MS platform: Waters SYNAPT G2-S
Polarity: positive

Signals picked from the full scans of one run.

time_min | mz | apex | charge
8.36 | 416.374 | 1.2e3 | -
8.36 | 279.232 | 9.1e2 | -
8.36 | 378.262 | 7.2e2 | -
8.36 | 485.395 | 4.4e2 | -
8.38 | 358.368 | 2.8e3 | -
8.38 | 385.379 | 5.2e2 | -
8.38 | 215.125 | 2.7e2 | -
8.40 | 240.269 | 7.4e2 | -
8.40 | 319.224 | 5.0e2 | -
8.40 | 810.426 | 4.5e2 | -
8.40 | 349.235 | 3.4e2 | -
8.40 | 355.331 | 2.9e2 | -
8.40 | 297.239 | 2.7e2 | -
8.42 | 614.446 | 2.3e3 | -
8.42 | 314.343 | 5.4e2 | -
8.43 | 526.394 | 2.1e3 | -
8.43 | 570.420 | 2.1e3 | -
8.43 | 499.406 | 3.5e2 | -
8.45 | 482.369 | 1.7e3 | -
8.45 | 508.375 | 1.3e3 | -
8.45 | 810.555 | 5.3e2 | -
8.45 | 377.291 | 5.3e2 | -
8.45 | 854.588 | 3.6e2 | -
8.45 | 369.125 | 3.1e2 | -
8.47 | 597.083 | 3.6e3 | 1
8.47 | 613.057 | 3.0e3 | -
8.47 | 283.224 | 2.0e3 | -
8.47 | 228.232 | 1.9e3 | -
8.47 | 813.447 | 6.7e2 | -
8.47 | 556.441 | 5.2e2 | 1
8.48 | 722.504 | 1.2e3 | -
8.48 | 600.467 | 3.7e2 | -
8.48 | 730.494 | 3.1e2 | -
8.50 | 268.300 | 2.5e3 | -
8.50 | 634.452 | 2.3e3 | 1
8.50 | 678.479 | 1.8e3 | 1
8.50 | 313.215 | 1.4e3 | 1
8.50 | 329.187 | 7.0e2 | -
8.50 | 642.442 | 5.0e2 | -
8.50 | 291.232 | 4.6e2 | -
